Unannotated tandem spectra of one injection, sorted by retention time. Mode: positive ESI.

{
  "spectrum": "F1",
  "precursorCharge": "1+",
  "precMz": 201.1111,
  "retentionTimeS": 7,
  "peak_mz": [187.098,183.106,173.077,171.057,168.997,165.083,156.983,155.112,153.175,147.022,141.051,129.084,127.078,111.086,101.125],
  "i": [1.0,100.0,4.0,1.0,20.0,2.9,1.7,4.1,2.3,7.0,1.2,95.0,1.2,31.2,2.9]
}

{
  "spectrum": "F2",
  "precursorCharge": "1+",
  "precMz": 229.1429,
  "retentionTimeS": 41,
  "peak_mz": [211.866,211.134,201.156,197.021,193.137,185.175,183.008,147.075,141.101,129.102,111.106,83.119],
  "i": [2.5,100.0,1.9,3.6,11.9,1.6,1.8,45.0,4.0,39.0,6.6,4.8]
}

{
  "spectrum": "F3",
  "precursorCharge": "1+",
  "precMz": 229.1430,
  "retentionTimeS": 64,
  "peak_mz": [211.146,197.022,193.104,183.050,147.066,141.163,129.102,111.120],
  "i": [100.0,3.4,12.7,3.0,43.6,3.6,41.6,7.5]
}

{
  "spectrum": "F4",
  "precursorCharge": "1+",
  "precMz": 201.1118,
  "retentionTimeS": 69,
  "peak_mz": [186.986,183.101,173.096,169.012,165.127,159.047,157.089,155.031,153.165,147.075,141.112,129.104,111.104,101.119],
  "i": [1.5,100.0,5.4,24.8,2.5,1.0,3.3,3.8,2.8,8.0,1.1,99.9,30.6,4.6]
}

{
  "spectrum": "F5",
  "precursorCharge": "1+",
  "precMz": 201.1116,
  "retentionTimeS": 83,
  "peak_mz": [186.799,183.100,173.033,171.082,168.994,165.095,159.077,157.038,155.030,153.178,147.080,129.090,111.101,101.102],
  "i": [1.3,91.1,3.3,1.0,15.4,2.1,1.1,2.4,2.5,1.6,6.3,100.0,28.1,3.1]
}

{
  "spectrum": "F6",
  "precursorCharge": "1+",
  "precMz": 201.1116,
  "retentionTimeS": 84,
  "peak_mz": [187.058,183.107,173.055,168.986,165.142,159.147,157.006,155.002,153.145,147.066,129.060,111.087,101.117],
  "i": [1.1,100.0,3.1,16.1,1.6,1.2,2.3,2.9,2.3,6.0,94.8,28.5,4.8]
}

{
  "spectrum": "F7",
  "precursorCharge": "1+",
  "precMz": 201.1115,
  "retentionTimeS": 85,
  "peak_mz": [186.964,183.099,173.042,170.994,168.991,165.072,159.092,157.028,155.044,153.174,147.066,129.063,111.078,101.104],
  "i": [1.0,100.0,3.4,1.7,18.2,2.6,1.4,1.8,4.4,2.3,6.7,100.0,31.2,3.9]
}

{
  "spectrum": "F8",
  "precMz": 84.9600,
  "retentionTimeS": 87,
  "peak_mz": [68.081,67.012,57.050,55.071],
  "i": [1.4,44.2,100.0,2.7]
}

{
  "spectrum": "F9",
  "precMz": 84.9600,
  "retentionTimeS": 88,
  "peak_mz": [73.181,71.145,67.117,59.115,57.123,55.084],
  "i": [3.6,4.3,49.0,7.5,100.0,17.3]
}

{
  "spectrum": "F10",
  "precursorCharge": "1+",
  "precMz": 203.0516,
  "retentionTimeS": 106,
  "peak_mz": [185.088,171.188,164.866,143.084,113.132,83.049,81.068,63.095],
  "i": [9.2,4.1,1.0,100.0,7.0,26.6,21.3,2.0]
}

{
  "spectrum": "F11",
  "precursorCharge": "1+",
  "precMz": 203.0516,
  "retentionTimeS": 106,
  "peak_mz": [186.068,185.140,175.036,167.036,160.152,159.073,150.147,143.027,113.139,98.082,82.974,81.081],
  "i": [2.0,14.3,8.1,1.3,2.2,2.0,1.8,100.0,4.8,1.5,14.2,10.1]
}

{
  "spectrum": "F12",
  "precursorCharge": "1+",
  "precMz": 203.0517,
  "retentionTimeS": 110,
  "peak_mz": [188.047,185.053,157.999,157.165,143.064,83.090,80.983],
  "i": [1.4,17.9,4.2,5.2,100.0,2.1,1.7]
}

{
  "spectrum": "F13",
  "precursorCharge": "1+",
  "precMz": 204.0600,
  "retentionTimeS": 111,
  "peak_mz": [186.151,173.987,172.213,168.063,165.108,160.114,159.116,158.199,148.945,146.111,144.097,143.110,132.096,129.149,89.082,61.093],
  "i": [22.0,26.5,6.0,7.6,7.6,86.3,5.9,7.7,8.3,10.3,100.0,48.9,25.1,5.6,1.8,2.4]
}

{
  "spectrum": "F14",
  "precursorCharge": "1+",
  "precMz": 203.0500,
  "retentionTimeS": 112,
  "peak_mz": [188.139,185.131,174.944,172.994,159.067,143.044,113.112],
  "i": [3.2,100.0,3.0,3.3,5.1,82.0,13.7]
}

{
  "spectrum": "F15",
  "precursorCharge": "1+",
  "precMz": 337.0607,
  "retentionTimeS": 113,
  "peak_mz": [293.163,291.139,279.162,277.086,275.155,247.140,235.125,233.121,221.109,217.115,204.055,203.125,178.041,175.132,160.125,146.086,138.148,132.092],
  "i": [10.3,12.8,67.6,3.2,6.9,94.2,3.1,22.4,12.2,64.7,71.0,100.0,5.3,24.7,3.3,4.8,7.4,8.1]
}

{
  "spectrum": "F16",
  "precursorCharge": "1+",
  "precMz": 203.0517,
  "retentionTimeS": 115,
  "peak_mz": [188.105,186.173,185.068,159.112,158.096,143.136,121.096,83.087],
  "i": [3.9,2.8,55.0,8.9,7.6,100.0,4.1,10.3]
}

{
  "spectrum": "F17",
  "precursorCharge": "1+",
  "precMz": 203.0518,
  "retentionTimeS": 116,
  "peak_mz": [186.214,185.093,175.074,172.141,160.082,157.082,150.142,143.080,121.011,116.143,115.106,113.053,83.070,72.096],
  "i": [33.6,64.9,3.5,36.6,2.5,5.2,6.9,93.2,4.7,100.0,10.1,7.4,11.8,1.8]
}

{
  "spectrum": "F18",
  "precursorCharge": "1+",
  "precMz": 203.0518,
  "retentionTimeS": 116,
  "peak_mz": [185.108,175.223,172.128,158.134,143.078,133.122,130.056,116.093,115.126,88.116,71.095],
  "i": [10.2,1.1,100.0,56.3,4.7,50.3,1.2,54.6,24.4,30.1,1.2]
}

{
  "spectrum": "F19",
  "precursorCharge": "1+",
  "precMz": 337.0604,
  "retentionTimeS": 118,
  "peak_mz": [293.153,291.104,279.112,275.106,247.125,235.114,233.074,221.085,217.062,213.109,204.025,203.093,178.030,175.054,160.046,146.087,138.101,132.018],
  "i": [11.8,11.7,62.8,5.5,89.9,3.8,18.4,12.0,62.5,3.0,72.4,100.0,3.6,22.6,3.5,4.9,7.0,7.8]
}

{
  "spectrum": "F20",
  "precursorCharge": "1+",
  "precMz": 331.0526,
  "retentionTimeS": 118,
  "peak_mz": [287.141,271.062,269.094,251.119,243.179,225.061],
  "i": [100.0,4.3,28.4,2.5,1.9,10.4]
}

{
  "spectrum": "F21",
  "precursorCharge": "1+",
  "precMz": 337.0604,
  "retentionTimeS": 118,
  "peak_mz": [293.138,291.090,279.119,277.111,275.082,247.072,235.106,233.060,221.092,217.076,203.996,203.069,178.064,175.058,160.062,146.039,138.075,132.030],
  "i": [11.6,13.2,65.1,3.4,7.6,91.3,3.1,20.2,12.6,68.5,75.5,100.0,3.9,24.6,3.4,4.7,8.3,9.4]
}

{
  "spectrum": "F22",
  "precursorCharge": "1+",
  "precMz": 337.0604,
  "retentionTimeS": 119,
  "peak_mz": [293.128,291.096,279.128,277.072,275.099,248.160,247.093,235.168,233.062,221.056,217.076,204.003,203.083,178.096,175.063,146.061,138.077,132.033],
  "i": [10.7,13.7,59.4,3.6,7.6,3.2,92.4,3.2,21.3,12.1,63.6,73.3,100.0,3.2,21.8,3.3,8.0,7.7]
}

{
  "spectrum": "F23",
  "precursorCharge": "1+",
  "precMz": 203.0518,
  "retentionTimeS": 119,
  "peak_mz": [186.142,185.162,177.084,173.114,172.079,160.148,158.077,157.051,143.004,139.004,133.078,130.089,125.103,116.032,113.085,88.090,83.031,70.887],
  "i": [6.8,42.9,1.1,2.0,100.0,1.1,48.9,1.5,30.1,1.4,47.5,1.2,9.1,35.0,2.9,24.6,4.0,1.5]
}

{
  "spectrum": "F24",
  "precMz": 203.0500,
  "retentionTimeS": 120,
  "peak_mz": [186.041,185.111,175.171,172.891,172.066,167.216,159.164,158.190,143.094,140.186,133.142,126.162,125.152,116.140,115.146,113.140,109.139,99.122],
  "i": [10.4,39.0,9.5,2.7,100.0,1.5,4.1,75.6,51.5,3.3,50.7,21.6,5.9,36.3,20.7,6.1,2.4,1.0]
}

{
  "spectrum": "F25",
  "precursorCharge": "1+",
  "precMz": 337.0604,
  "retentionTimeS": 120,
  "peak_mz": [319.160,293.197,291.095,279.142,275.103,248.068,247.107,235.104,233.095,221.090,217.084,204.033,203.082,178.068,175.061,146.111,138.103,132.068],
  "i": [3.4,12.3,15.2,64.1,5.8,3.6,91.7,3.2,22.0,11.1,63.5,75.8,100.0,4.0,24.5,4.5,5.9,8.1]
}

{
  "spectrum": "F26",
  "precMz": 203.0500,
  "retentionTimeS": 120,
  "peak_mz": [188.010,186.195,185.110,175.025,172.062,158.165,144.143,142.991,133.143,125.147,116.159,115.039,114.156,113.139,88.065,83.078],
  "i": [1.1,5.6,73.6,4.6,100.0,41.1,1.2,54.4,42.2,7.8,29.1,19.6,5.7,4.1,26.4,3.1]
}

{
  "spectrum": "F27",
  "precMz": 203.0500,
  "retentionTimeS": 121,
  "peak_mz": [186.182,185.198,175.061,173.054,172.147,158.066,143.128,133.057,126.126,125.124,121.156,116.074,113.065,71.100],
  "i": [2.9,53.6,2.6,1.9,100.0,42.9,66.9,24.5,7.7,27.2,1.5,40.5,7.3,1.5]
}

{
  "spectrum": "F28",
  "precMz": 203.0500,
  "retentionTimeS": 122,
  "peak_mz": [186.239,185.113,174.997,172.116,158.119,150.096,143.157,115.121,86.113,83.087,71.065],
  "i": [4.4,42.2,1.2,100.0,37.2,1.2,55.0,16.8,1.0,5.4,1.2]
}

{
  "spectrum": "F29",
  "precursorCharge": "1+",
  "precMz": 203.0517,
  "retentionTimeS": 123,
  "peak_mz": [186.089,185.199,175.178,172.122,167.110,160.010,158.086,150.060,146.043,143.055,133.153,126.096,125.149,117.036,113.051,104.142,102.031,83.095],
  "i": [8.9,71.5,3.1,100.0,2.8,3.3,51.5,2.5,2.9,100.0,35.6,2.5,8.2,2.5,5.4,2.9,3.9,4.4]
}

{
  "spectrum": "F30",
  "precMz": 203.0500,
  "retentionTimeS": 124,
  "peak_mz": [185.142,175.985,175.109,173.041,172.174,159.099,158.080,157.127,148.109,145.053,142.994,133.112,126.098,117.037,115.144,83.060,72.101,71.032],
  "i": [82.2,7.8,10.6,4.5,100.0,12.7,87.2,3.6,6.1,7.6,96.4,41.6,6.6,3.3,30.3,9.9,6.6,3.5]
}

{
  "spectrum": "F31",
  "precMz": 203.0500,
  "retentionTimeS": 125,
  "peak_mz": [186.098,185.160,175.220,172.068,167.037,159.010,158.151,157.173,143.077,132.033,127.133,126.070,116.086,115.095,101.987,83.119],
  "i": [7.6,23.4,26.2,100.0,6.2,2.4,52.7,9.5,86.3,2.7,4.3,18.4,61.3,27.2,7.6,7.2]
}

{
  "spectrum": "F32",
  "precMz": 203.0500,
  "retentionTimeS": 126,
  "peak_mz": [186.050,185.083,175.159,172.953,172.092,160.023,159.152,158.189,145.072,144.140,143.065,139.095,134.022,133.070,126.133,121.106,116.144,114.083],
  "i": [11.7,55.3,7.6,4.1,100.0,3.6,4.0,38.8,2.9,3.0,43.0,3.3,7.2,25.5,12.5,5.5,27.5,7.2]
}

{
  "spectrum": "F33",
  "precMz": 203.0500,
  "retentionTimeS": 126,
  "peak_mz": [186.106,185.197,175.153,172.221,171.056,145.093,143.105,140.083,133.122,132.063,130.021,116.084,115.137,113.014,105.105,100.137,99.108,83.085],
  "i": [4.9,36.9,5.0,100.0,3.7,4.0,88.8,2.7,25.9,4.7,4.4,69.0,30.4,3.1,5.4,26.9,3.3,5.3]
}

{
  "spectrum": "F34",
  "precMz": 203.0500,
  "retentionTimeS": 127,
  "peak_mz": [186.189,185.215,175.137,173.182,160.140,158.147,146.176,143.116,131.035,127.035,116.148,100.136,88.090,83.000,70.085],
  "i": [26.1,100.0,16.9,1.8,5.6,77.1,4.6,84.6,4.1,2.3,84.1,27.3,54.9,8.5,16.1]
}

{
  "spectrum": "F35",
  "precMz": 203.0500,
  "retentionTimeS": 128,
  "peak_mz": [185.195,172.866,172.044,171.012,160.035,159.138,157.075,143.088,141.185,130.099,126.158,125.152,118.056,116.139,113.140,100.065,72.092],
  "i": [62.9,1.7,100.0,2.8,5.3,5.4,2.8,59.1,3.1,1.5,13.5,5.8,2.6,55.6,12.0,54.7,10.1]
}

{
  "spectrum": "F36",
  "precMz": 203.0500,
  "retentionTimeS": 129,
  "peak_mz": [186.144,185.043,175.042,172.122,157.124,150.164,143.031,133.117,132.099,131.166,126.163,113.047],
  "i": [10.9,56.5,8.2,100.0,7.3,6.1,47.6,31.3,1.1,5.1,7.1,5.0]
}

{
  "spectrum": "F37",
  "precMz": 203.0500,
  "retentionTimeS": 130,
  "peak_mz": [185.171,176.185,174.997,173.111,172.162,171.096,161.108,160.117,158.164,157.167,150.047,143.148,133.163,132.165,125.144,113.115,83.096,70.085],
  "i": [65.6,3.2,3.7,3.4,100.0,3.0,8.1,6.4,66.3,4.9,4.4,43.0,38.5,8.6,9.7,5.1,3.1,6.8]
}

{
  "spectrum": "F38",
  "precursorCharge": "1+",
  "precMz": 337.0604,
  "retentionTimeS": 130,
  "peak_mz": [319.133,293.197,291.145,279.161,275.220,247.147,235.119,233.106,221.096,217.101,204.041,203.123,178.001,175.078,160.100,146.072,138.105,132.028],
  "i": [3.0,12.8,12.0,61.3,7.5,93.1,3.0,18.2,11.3,62.9,71.4,100.0,3.5,22.1,3.4,4.5,7.1,6.8]
}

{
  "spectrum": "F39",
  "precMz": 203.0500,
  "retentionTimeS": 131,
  "peak_mz": [187.170,186.195,185.213,182.980,175.192,172.156,171.042,160.078,159.032,158.122,156.944,144.180,143.093,130.125,129.112,116.149,115.107,113.125],
  "i": [1.5,10.4,46.7,6.9,15.7,100.0,7.8,4.4,5.6,73.7,1.5,7.8,49.1,2.9,2.1,35.4,23.3,6.5]
}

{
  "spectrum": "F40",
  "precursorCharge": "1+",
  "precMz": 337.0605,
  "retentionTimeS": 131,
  "peak_mz": [293.202,291.154,279.184,277.149,275.151,247.162,235.154,233.141,221.113,217.139,204.067,203.133,178.091,175.102,160.089,146.076,138.157,132.079],
  "i": [9.4,11.0,62.6,2.5,5.9,88.8,3.3,18.6,10.4,63.4,70.0,100.0,4.1,23.4,3.2,5.0,6.4,7.1]
}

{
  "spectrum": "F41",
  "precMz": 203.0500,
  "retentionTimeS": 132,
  "peak_mz": [186.220,185.148,172.125,160.062,159.180,158.202,146.144,143.100,138.988,132.127,126.110,125.155,115.154,113.139,100.115,82.946,70.997,70.102],
  "i": [22.0,54.9,100.0,2.2,9.3,50.2,2.8,42.7,2.8,4.2,18.2,17.8,19.1,11.3,51.3,2.2,2.3,11.4]
}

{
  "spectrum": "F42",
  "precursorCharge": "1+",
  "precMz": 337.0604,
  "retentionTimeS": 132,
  "peak_mz": [293.125,291.151,279.146,275.156,247.104,235.099,233.108,221.107,217.096,213.099,204.036,203.120,178.059,175.080,160.090,146.056,138.095,132.074],
  "i": [11.9,9.8,63.1,6.5,89.6,3.6,18.1,11.6,66.8,2.7,72.8,100.0,5.1,24.8,3.1,4.7,7.1,7.0]
}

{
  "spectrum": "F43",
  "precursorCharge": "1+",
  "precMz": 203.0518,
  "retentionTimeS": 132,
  "peak_mz": [188.074,186.084,185.134,175.040,172.815,172.186,160.068,159.199,150.113,145.965,143.046,133.141,130.130,126.138,125.140,116.157,113.054,100.040],
  "i": [6.3,10.4,48.7,6.0,3.9,100.0,5.6,4.9,9.5,3.1,38.6,56.7,2.7,19.5,17.1,30.6,3.7,24.5]
}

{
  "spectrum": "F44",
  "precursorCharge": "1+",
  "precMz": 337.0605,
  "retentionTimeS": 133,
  "peak_mz": [293.213,291.147,279.820,279.167,275.179,247.166,235.198,233.134,221.124,217.136,204.072,203.151,178.087,175.130,160.088,146.115,138.145,132.087],
  "i": [11.5,10.6,3.3,61.3,7.3,91.7,2.9,21.1,11.9,67.6,77.8,100.0,4.3,24.2,3.4,5.8,8.0,7.8]
}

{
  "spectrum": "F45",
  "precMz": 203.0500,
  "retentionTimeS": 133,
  "peak_mz": [186.121,185.129,175.091,172.108,166.910,160.169,159.194,158.127,146.108,144.080,143.164,139.132,133.136,126.113,125.140,115.127,113.148,82.960],
  "i": [15.4,67.7,19.7,100.0,6.0,9.0,4.9,47.1,6.6,3.0,56.8,4.9,28.4,12.6,24.6,10.5,6.1,3.7]
}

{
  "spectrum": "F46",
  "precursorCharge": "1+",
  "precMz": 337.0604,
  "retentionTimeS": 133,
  "peak_mz": [293.128,291.138,279.153,278.148,275.133,247.115,235.178,233.104,221.125,217.092,204.044,203.095,178.041,175.099,160.100,146.072,138.087,132.116],
  "i": [10.2,10.0,59.4,2.6,6.1,83.8,3.1,19.7,11.7,64.4,72.0,100.0,3.7,23.3,3.9,4.3,5.7,8.1]
}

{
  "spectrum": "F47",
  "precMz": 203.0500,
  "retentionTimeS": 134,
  "peak_mz": [186.115,185.079,175.148,172.177,161.175,160.031,159.164,157.160,146.174,143.052,133.097,129.961,126.084,125.104,115.147,114.107,100.126,63.060],
  "i": [8.6,73.3,14.8,100.0,1.6,2.4,13.6,10.1,7.0,73.1,32.3,2.9,7.2,16.9,9.3,5.2,51.6,2.5]
}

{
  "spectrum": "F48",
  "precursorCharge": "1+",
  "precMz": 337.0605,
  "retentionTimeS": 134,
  "peak_mz": [319.173,293.151,291.131,279.129,275.111,247.108,235.097,233.068,221.088,217.081,204.032,203.088,178.040,175.074,160.067,146.084,138.070,132.040],
  "i": [2.6,11.5,8.4,61.4,5.4,88.2,3.8,17.2,11.7,64.5,70.6,100.0,3.5,23.4,3.6,3.7,7.9,7.3]
}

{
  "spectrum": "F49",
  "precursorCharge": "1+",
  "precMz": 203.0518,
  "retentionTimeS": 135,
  "peak_mz": [186.147,185.152,171.220,161.181,160.098,159.080,158.180,157.151,150.128,145.108,143.044,133.078,130.878,121.164,115.061,100.102,82.972,71.042],
  "i": [32.5,100.0,4.8,2.1,7.9,14.8,93.9,25.1,17.5,2.8,34.6,84.6,6.7,4.8,38.8,75.2,3.1,6.3]
}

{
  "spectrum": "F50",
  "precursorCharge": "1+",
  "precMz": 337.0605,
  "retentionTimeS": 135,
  "peak_mz": [319.039,293.176,291.103,279.122,275.137,247.121,235.121,233.080,221.103,217.077,204.034,203.100,178.057,175.083,160.077,146.072,138.094,132.040],
  "i": [2.4,11.3,8.3,60.0,7.1,86.3,3.1,19.0,11.0,63.1,68.9,100.0,4.7,23.8,3.3,4.5,6.4,7.9]
}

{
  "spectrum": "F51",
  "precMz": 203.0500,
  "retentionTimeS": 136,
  "peak_mz": [185.138,175.051,172.106,171.110,161.170,160.054,159.079,158.148,157.079,147.121,145.994,143.124,133.119,125.159,116.111,111.075,71.087,70.050],
  "i": [100.0,15.6,90.5,4.3,4.9,12.8,11.1,53.9,10.6,5.7,7.2,64.9,35.7,27.5,40.4,4.9,4.8,7.9]
}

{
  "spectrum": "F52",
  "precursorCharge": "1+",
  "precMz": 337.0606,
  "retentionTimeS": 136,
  "peak_mz": [293.114,291.107,279.114,275.094,247.101,235.156,233.054,221.045,217.061,213.121,203.993,203.058,177.971,175.059,160.111,146.119,138.073,132.024],
  "i": [10.4,9.3,63.7,7.1,91.8,3.2,19.5,11.2,70.4,3.1,76.4,100.0,4.5,23.7,3.0,4.7,7.4,8.3]
}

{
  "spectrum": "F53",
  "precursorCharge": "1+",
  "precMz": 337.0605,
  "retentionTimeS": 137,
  "peak_mz": [293.159,291.107,279.118,275.112,247.117,235.102,233.074,221.098,217.086,213.083,204.043,203.110,178.032,175.079,160.087,146.084,138.104,132.061],
  "i": [11.5,9.2,62.5,5.5,82.2,3.3,20.4,12.7,62.0,3.2,67.8,100.0,3.9,23.8,3.2,4.0,7.2,7.5]
}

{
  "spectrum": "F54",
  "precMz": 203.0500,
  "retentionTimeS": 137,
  "peak_mz": [188.058,186.170,185.048,175.063,172.028,160.116,159.192,158.130,147.177,143.025,133.144,131.030,130.021,126.119,118.056,116.065,115.094,100.045],
  "i": [8.0,10.6,68.7,27.0,100.0,16.4,19.4,37.9,4.0,48.7,49.6,4.0,5.0,18.4,3.6,56.9,28.5,62.5]
}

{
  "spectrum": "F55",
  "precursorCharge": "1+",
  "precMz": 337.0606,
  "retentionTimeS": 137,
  "peak_mz": [293.136,291.091,279.145,278.255,275.121,247.085,235.150,233.079,221.062,217.061,204.005,203.087,178.027,175.072,160.069,146.053,138.077,132.030],
  "i": [10.9,9.7,61.3,2.7,5.8,87.5,3.8,20.1,12.0,62.5,66.9,100.0,4.4,22.3,3.1,5.0,8.2,8.1]
}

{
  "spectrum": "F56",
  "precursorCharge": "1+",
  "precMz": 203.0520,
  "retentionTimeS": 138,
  "peak_mz": [186.142,185.052,175.102,172.055,167.141,160.083,159.176,149.003,146.060,143.168,132.008,131.099,127.961,126.091,120.001,115.123,114.102,90.083],
  "i": [14.1,64.9,13.2,100.0,6.0,26.0,5.5,5.0,9.2,35.7,7.3,4.5,4.3,35.0,4.0,9.8,4.3,2.7]
}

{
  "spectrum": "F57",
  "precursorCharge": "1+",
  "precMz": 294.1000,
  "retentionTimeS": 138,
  "peak_mz": [248.156,247.159,161.086,160.104,133.116,132.104],
  "i": [13.1,6.1,75.7,100.0,9.7,18.8]
}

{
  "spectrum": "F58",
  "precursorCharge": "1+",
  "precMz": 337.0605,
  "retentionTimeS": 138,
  "peak_mz": [293.121,291.053,279.115,278.268,275.105,247.106,235.105,233.088,221.079,217.088,204.044,203.083,178.057,175.075,160.060,146.048,138.183,132.026],
  "i": [11.9,9.9,60.6,3.3,6.5,91.0,2.7,18.7,12.0,66.3,76.6,100.0,5.1,23.2,3.9,4.5,7.2,8.3]
}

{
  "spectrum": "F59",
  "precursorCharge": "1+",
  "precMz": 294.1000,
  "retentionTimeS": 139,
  "peak_mz": [248.104,247.145,161.060,160.058,133.092,132.092],
  "i": [9.6,6.5,60.6,100.0,8.3,18.9]
}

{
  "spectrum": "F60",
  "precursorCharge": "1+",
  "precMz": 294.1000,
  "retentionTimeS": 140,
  "peak_mz": [248.136,247.098,161.022,160.036,133.077,132.076],
  "i": [7.5,7.1,49.8,100.0,7.3,16.9]
}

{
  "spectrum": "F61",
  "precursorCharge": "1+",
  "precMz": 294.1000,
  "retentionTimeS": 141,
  "peak_mz": [248.146,247.181,161.069,160.077,133.089,132.074],
  "i": [7.5,7.4,54.4,100.0,6.3,16.3]
}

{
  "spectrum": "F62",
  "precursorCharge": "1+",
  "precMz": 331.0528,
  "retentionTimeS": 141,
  "peak_mz": [287.143,285.183,273.202,271.126,269.115,255.123,251.041,243.230,241.231,225.126,198.070,184.033,169.131],
  "i": [100.0,1.2,4.1,1.6,30.8,2.8,1.2,2.1,2.4,10.5,2.9,1.0,1.1]
}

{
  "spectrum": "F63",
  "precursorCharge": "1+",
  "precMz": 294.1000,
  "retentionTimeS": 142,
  "peak_mz": [248.131,247.157,161.055,160.063,133.052,132.089],
  "i": [11.1,6.2,74.0,100.0,9.7,18.3]
}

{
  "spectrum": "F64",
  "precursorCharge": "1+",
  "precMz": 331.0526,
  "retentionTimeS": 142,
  "peak_mz": [312.370,287.084,273.230,271.178,269.097,253.076,251.015,243.152,241.291,225.055,211.072,207.099,198.047,169.044],
  "i": [1.0,100.0,4.2,3.4,25.7,2.4,2.3,1.2,1.3,12.9,1.0,1.1,1.4,1.2]
}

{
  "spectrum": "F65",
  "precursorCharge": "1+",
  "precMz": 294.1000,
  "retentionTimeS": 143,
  "peak_mz": [248.126,247.149,161.067,160.068,133.075,132.110],
  "i": [9.5,6.7,65.4,100.0,7.9,20.0]
}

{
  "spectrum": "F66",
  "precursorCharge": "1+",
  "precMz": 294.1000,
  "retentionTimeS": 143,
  "peak_mz": [248.151,247.138,161.071,160.061,133.081,132.086],
  "i": [8.3,6.5,59.6,100.0,8.3,17.6]
}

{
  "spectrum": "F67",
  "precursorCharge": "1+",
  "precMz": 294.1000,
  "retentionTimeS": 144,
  "peak_mz": [248.135,247.142,161.048,160.054,133.073,132.061],
  "i": [10.2,7.4,65.6,100.0,8.8,18.1]
}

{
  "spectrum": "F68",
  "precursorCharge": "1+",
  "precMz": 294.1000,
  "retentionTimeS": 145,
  "peak_mz": [248.111,247.153,161.046,160.077,133.087,132.088],
  "i": [9.8,7.4,61.2,100.0,8.5,17.7]
}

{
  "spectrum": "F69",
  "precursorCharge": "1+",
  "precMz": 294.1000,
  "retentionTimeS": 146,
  "peak_mz": [248.131,247.134,161.059,160.056,133.085,132.082],
  "i": [11.0,5.1,73.9,100.0,9.1,17.1]
}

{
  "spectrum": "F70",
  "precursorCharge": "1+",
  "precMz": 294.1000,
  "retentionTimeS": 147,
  "peak_mz": [248.158,247.082,161.051,160.067,133.064,132.073],
  "i": [11.4,6.4,77.1,100.0,10.3,18.3]
}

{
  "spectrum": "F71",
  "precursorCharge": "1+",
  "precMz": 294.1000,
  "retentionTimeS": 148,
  "peak_mz": [248.115,247.136,161.047,160.076,133.079,132.088],
  "i": [9.3,6.7,69.7,100.0,8.8,18.2]
}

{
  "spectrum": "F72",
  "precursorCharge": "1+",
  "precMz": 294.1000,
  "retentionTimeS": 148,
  "peak_mz": [248.158,247.194,161.073,160.075,133.102,132.126],
  "i": [12.3,6.4,78.2,100.0,9.7,17.7]
}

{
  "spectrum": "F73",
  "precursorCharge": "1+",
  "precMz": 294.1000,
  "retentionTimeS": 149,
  "peak_mz": [248.154,247.163,161.059,160.065,133.098,132.086],
  "i": [10.5,6.0,71.1,100.0,9.4,17.4]
}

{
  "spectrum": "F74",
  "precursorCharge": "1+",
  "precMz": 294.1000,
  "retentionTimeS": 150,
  "peak_mz": [248.134,247.134,161.058,160.101,133.080,132.121],
  "i": [8.2,8.2,52.9,100.0,6.9,18.2]
}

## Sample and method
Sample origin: Homo sapiens
MS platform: LTQ Orbitrap Velos (Thermo Scientific)
Material: maternal plasma
Data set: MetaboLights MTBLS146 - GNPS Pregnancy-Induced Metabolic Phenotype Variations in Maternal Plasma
